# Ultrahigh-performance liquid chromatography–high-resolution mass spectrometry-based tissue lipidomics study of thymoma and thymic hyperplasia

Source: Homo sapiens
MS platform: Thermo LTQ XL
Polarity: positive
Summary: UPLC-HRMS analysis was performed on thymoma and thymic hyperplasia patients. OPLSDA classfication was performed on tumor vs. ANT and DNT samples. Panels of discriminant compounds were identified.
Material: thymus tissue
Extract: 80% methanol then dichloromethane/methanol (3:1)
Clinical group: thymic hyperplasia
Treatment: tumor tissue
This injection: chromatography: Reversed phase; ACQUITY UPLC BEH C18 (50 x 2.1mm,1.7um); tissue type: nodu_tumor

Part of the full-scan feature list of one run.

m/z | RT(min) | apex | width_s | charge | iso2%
193.158 | 1.33 | 1.3e4 | 11 | - | -
690.529 | 1.33 | 1.2e4 | 6 | - | -
745.510 | 1.33 | 1.2e4 | 6 | - | -
689.577 | 1.33 | 1.1e4 | 5 | - | -
249.170 | 1.33 | 1.0e4 | 4 | - | -
340.392 | 1.33 | 9.1e3 | 6 | - | -
222.182 | 1.33 | 9.1e3 | 5 | - | -
809.598 | 1.33 | 8.9e3 | 5 | - | -
626.407 | 1.33 | 6.2e3 | 8 | - | -
294.167 | 1.33 | 6.0e3 | 4 | - | -
313.273 | 1.33 | 5.4e3 | 7 | - | -
429.329 | 1.33 | 5.3e3 | 6 | - | -
1199.025 | 1.33 | 5.0e3 | 6 | - | -
965.990 | 1.33 | 4.8e3 | 10 | - | -
105.069 | 1.33 | 4.8e3 | 13 | - | -
867.639 | 1.33 | 4.5e3 | 6 | - | -
589.564 | 1.33 | 4.0e3 | 5 | - | -
348.310 | 1.35 | 4.6e4 | 5 | 1 | -
415.235 | 1.35 | 2.4e4 | 8 | 1 | -
461.303 | 1.35 | 1.8e4 | 7 | 1 | -
549.315 | 1.35 | 1.7e4 | 8 | 1 | -
403.352 | 1.35 | 1.6e4 | 5 | - | -
686.570 | 1.35 | 1.6e4 | 9 | 1 | -
431.373 | 1.35 | 1.2e4 | 7 | - | -
445.373 | 1.35 | 1.0e4 | 10 | - | -
769.467 | 1.35 | 9.0e3 | 6 | - | -
331.283 | 1.35 | 8.7e3 | 7 | - | -
374.301 | 1.35 | 7.4e3 | 9 | - | -
920.684 | 1.35 | 7.2e3 | 8 | 1 | -
565.290 | 1.35 | 6.0e3 | 8 | - | -
406.328 | 1.35 | 5.4e3 | 8 | - | -
340.320 | 1.35 | 5.4e3 | 6 | - | -
916.749 | 1.35 | 5.3e3 | 6 | - | -
438.195 | 1.35 | 5.0e3 | 6 | - | -
294.279 | 1.35 | 4.9e3 | 10 | - | -
813.497 | 1.35 | 4.6e3 | 8 | - | -
146.165 | 1.35 | 4.4e3 | 11 | - | -
447.251 | 1.35 | 4.3e3 | 9 | - | -
198.713 | 1.35 | 4.2e3 | 11 | - | -
401.247 | 1.37 | 3.5e4 | 9 | 1 | -
384.346 | 1.37 | 1.6e4 | 12 | 1 | -
876.658 | 1.37 | 1.0e4 | 6 | 1 | -
296.294 | 1.37 | 5.6e3 | 9 | - | -
198.710 | 1.37 | 5.4e3 | 10 | - | -
431.413 | 1.37 | 4.2e3 | 7 | - | -
535.224 | 1.37 | 4.1e3 | 10 | - | -
546.434 | 1.38 | 1.8e4 | 6 | - | -
714.602 | 1.38 | 1.2e4 | 6 | 1 | -
392.372 | 1.38 | 4.0e3 | 17 | - | -
527.334 | 1.40 | 3.8e4 | 12 | 1 | 6
320.315 | 1.40 | 2.2e4 | 6 | 1 | -
832.631 | 1.40 | 1.1e4 | 7 | 1 | -
399.393 | 1.40 | 9.3e3 | 13 | 1 | -
303.289 | 1.40 | 4.3e3 | 10 | - | -
170.066 | 1.42 | 1.1e4 | 12 | - | -
348.346 | 1.42 | 4.6e3 | 4 | - | -
316.308 | 1.43 | 1.6e4 | 7 | 2 | -
628.192 | 1.45 | 2.8e4 | 5 | 1 | 24
615.580 | 1.45 | 1.5e4 | 9 | 1 | -
788.606 | 1.45 | 1.4e4 | 6 | 1 | -
656.223 | 1.45 | 1.3e4 | 5 | 1 | -
606.506 | 1.45 | 7.0e3 | 7 | 1 | -
791.558 | 1.45 | 6.1e3 | 9 | 2 | -
351.336 | 1.47 | 3.2e4 | 8 | 1 | -
558.434 | 1.47 | 2.9e4 | 5 | 1 | -
744.579 | 1.47 | 1.1e4 | 7 | 1 | -
667.610 | 1.47 | 5.5e3 | 9 | 1 | -
205.074 | 1.47 | 4.8e3 | 33 | - | -
413.409 | 1.47 | 4.2e3 | 9 | - | -
426.465 | 1.49 | 2.8e4 | 5 | 1 | -
378.999 | 1.49 | 3.9e3 | 20 | - | -
769.544 | 1.51 | 6.2e3 | 7 | 2 | -
510.389 | 1.51 | 4.3e3 | 8 | - | -
145.169 | 1.52 | 6.7e4 | 18 | - | -
436.341 | 1.52 | 4.3e4 | 21 | - | -
700.554 | 1.52 | 1.3e4 | 7 | 1 | -
466.327 | 1.52 | 1.2e4 | 8 | 1 | -
747.531 | 1.54 | 1.3e4 | 7 | 2 | -
127.122 | 1.54 | 4.1e3 | 15 | - | -
111.091 | 1.58 | 5.9e4 | 17 | - | -
100.111 | 1.58 | 2.0e4 | 36 | - | -
725.518 | 1.58 | 1.4e4 | 8 | 2 | -
143.154 | 1.58 | 1.3e4 | 22 | - | -
482.382 | 1.58 | 7.4e3 | 7 | - | -
445.398 | 1.58 | 7.3e3 | 7 | - | -
186.043 | 1.60 | 7.4e4 | 29 | - | -
115.122 | 1.60 | 6.5e4 | 16 | - | -
703.504 | 1.60 | 2.1e4 | 7 | 2 | -
656.528 | 1.60 | 9.7e3 | 8 | 1 | -
196.818 | 1.60 | 5.2e3 | 4 | - | -
174.160 | 1.62 | 7.3e4 | 19 | - | -
132.101 | 1.62 | 7.2e4 | 14 | - | -
240.180 | 1.62 | 7.6e3 | 14 | - | -
491.454 | 1.62 | 5.9e3 | 15 | 1 | -
117.138 | 1.64 | 3.2e4 | 36 | - | -
681.492 | 1.64 | 3.1e4 | 7 | 2 | -
130.158 | 1.64 | 3.0e4 | 35 | - | -
367.367 | 1.64 | 1.4e4 | 7 | 1 | -
612.502 | 1.64 | 1.2e4 | 7 | 1 | -
395.398 | 1.64 | 8.9e3 | 6 | - | -
568.538 | 1.64 | 4.6e3 | 9 | 1 | -
338.340 | 1.66 | 4.8e3 | 9 | - | -
659.479 | 1.67 | 3.9e4 | 7 | 2 | -
157.133 | 1.67 | 7.8e3 | 31 | - | -
196.154 | 1.67 | 4.0e3 | 14 | - | -
324.216 | 1.69 | 2.1e4 | 16 | - | -
256.227 | 1.69 | 1.6e4 | 7 | 1 | -
171.991 | 1.69 | 7.2e3 | 22 | - | -
182.165 | 1.69 | 6.2e3 | 36 | - | -
259.965 | 1.69 | 5.2e3 | 31 | - | -
384.933 | 1.69 | 5.1e3 | 17 | - | -
113.070 | 1.69 | 4.6e3 | 20 | - | -
150.112 | 1.69 | 3.9e3 | 11 | - | -
132.101 | 1.71 | 6.7e4 | 5 | - | -
637.466 | 1.71 | 4.9e4 | 7 | 2 | -
486.392 | 1.71 | 2.5e4 | 6 | 1 | -
118.086 | 1.73 | 7.3e4 | 9 | - | -
470.361 | 1.73 | 1.2e4 | 7 | 1 | -
272.221 | 1.73 | 1.1e4 | 8 | - | -
568.476 | 1.73 | 8.5e3 | 8 | 1 | -
478.408 | 1.73 | 3.9e3 | 6 | - | -
167.012 | 1.75 | 7.6e4 | 34 | 1 | -
615.453 | 1.75 | 3.3e4 | 8 | 2 | -
387.267 | 1.75 | 8.3e3 | 8 | - | -
441.334 | 1.75 | 8.0e3 | 7 | 1 | -
425.303 | 1.75 | 7.5e3 | 6 | 1 | -
423.324 | 1.75 | 6.6e3 | 6 | - | -
184.985 | 1.75 | 5.8e3 | 17 | - | -
231.970 | 1.75 | 4.1e3 | 30 | - | -
125.986 | 1.77 | 2.9e4 | 36 | - | -
447.324 | 1.77 | 2.6e4 | 7 | 1 | -
450.376 | 1.77 | 6.7e3 | 6 | - | -
461.188 | 1.77 | 6.0e3 | 8 | - | -
790.555 | 1.77 | 4.8e3 | 9 | 1 | -
657.558 | 1.77 | 4.5e3 | 6 | - | -
524.449 | 1.79 | 6.7e3 | 7 | - | -
306.276 | 1.79 | 4.0e3 | 5 | - | -
593.440 | 1.81 | 3.6e4 | 7 | 2 | -
301.321 | 1.81 | 1.3e4 | 7 | 1 | -
332.291 | 1.81 | 7.2e3 | 6 | - | -
1168.845 | 1.81 | 5.1e3 | 9 | 1 | 27
536.368 | 1.81 | 4.6e3 | 7 | 1 | -
327.336 | 1.83 | 3.5e4 | 7 | 1 | -
394.261 | 1.83 | 4.4e3 | 8 | - | -
355.367 | 1.85 | 1.5e4 | 9 | 1 | -
473.339 | 1.85 | 7.4e3 | 8 | 1 | -
571.427 | 1.86 | 3.5e4 | 7 | 2 | -
1124.820 | 1.86 | 7.3e3 | 9 | 1 | -
556.168 | 1.86 | 3.9e3 | 8 | - | -
522.201 | 1.88 | 1.2e4 | 8 | - | -
480.423 | 1.88 | 7.9e3 | 6 | 1 | -
113.107 | 1.90 | 7.1e4 | 11 | 1 | -
459.414 | 1.90 | 5.9e4 | 7 | 1 | -
111.091 | 1.90 | 5.8e4 | 7 | - | -
256.227 | 1.90 | 1.1e4 | 9 | 1 | -
549.414 | 1.92 | 3.5e4 | 7 | 2 | -
272.221 | 1.92 | 2.1e4 | 9 | 1 | -
1080.793 | 1.94 | 8.6e3 | 9 | 1 | 24
196.814 | 1.94 | 5.7e3 | 16 | - | -
336.318 | 1.94 | 4.6e3 | 8 | - | -
420.277 | 1.94 | 3.9e3 | 6 | - | -
645.628 | 1.96 | 7.9e4 | 7 | 1 | 6
527.400 | 1.98 | 2.5e4 | 8 | 2 | -
1036.767 | 1.98 | 1.5e4 | 8 | 1 | 23
436.398 | 1.98 | 5.8e3 | 8 | - | -
764.594 | 1.98 | 5.7e3 | 7 | 1 | -
132.101 | 2.01 | 7.2e4 | 13 | - | -
118.086 | 2.01 | 6.6e4 | 13 | - | -
358.307 | 2.01 | 2.1e4 | 6 | 1 | -
801.573 | 2.01 | 1.3e4 | 7 | 1 | -
1076.897 | 2.01 | 4.2e3 | 7 | - | -
429.278 | 2.03 | 7.7e4 | 10 | 1 | -
747.590 | 2.03 | 7.4e4 | 4 | 1 | 6
376.341 | 2.03 | 5.0e4 | 8 | 1 | -
381.296 | 2.03 | 3.3e4 | 4 | 1 | -
443.266 | 2.03 | 2.5e4 | 10 | 1 | -
992.742 | 2.03 | 2.0e4 | 8 | 1 | 20
763.561 | 2.03 | 1.8e4 | 7 | 1 | -
746.592 | 2.03 | 1.1e4 | 7 | - | -
739.602 | 2.03 | 9.6e3 | 4 | 1 | -
1099.887 | 2.03 | 5.0e3 | 6 | 1 | -
359.314 | 2.03 | 4.7e3 | 8 | - | -
605.303 | 2.03 | 4.3e3 | 13 | 1 | -
502.314 | 2.03 | 4.1e3 | 13 | 1 | -
489.335 | 2.05 | 5.0e4 | 10 | 1 | 3
505.387 | 2.05 | 1.7e4 | 9 | 2 | -
475.283 | 2.05 | 9.4e3 | 10 | 1 | -
857.547 | 2.05 | 8.6e3 | 8 | 1 | -
825.530 | 2.05 | 6.0e3 | 7 | 1 | -
341.304 | 2.05 | 5.9e3 | 8 | - | -
809.566 | 2.05 | 5.4e3 | 8 | 1 | -
1169.850 | 2.05 | 4.1e3 | 7 | 1 | -
563.256 | 2.07 | 1.3e4 | 12 | 1 | -
788.674 | 2.07 | 5.5e3 | 11 | 1 | -
113.107 | 2.09 | 6.8e4 | 5 | - | -
769.668 | 2.09 | 2.1e4 | 11 | - | -
478.386 | 2.09 | 6.2e3 | 7 | - | -
216.195 | 2.09 | 5.5e3 | 7 | - | -
632.453 | 2.09 | 5.1e3 | 8 | - | -
948.716 | 2.10 | 2.0e4 | 9 | 1 | 16
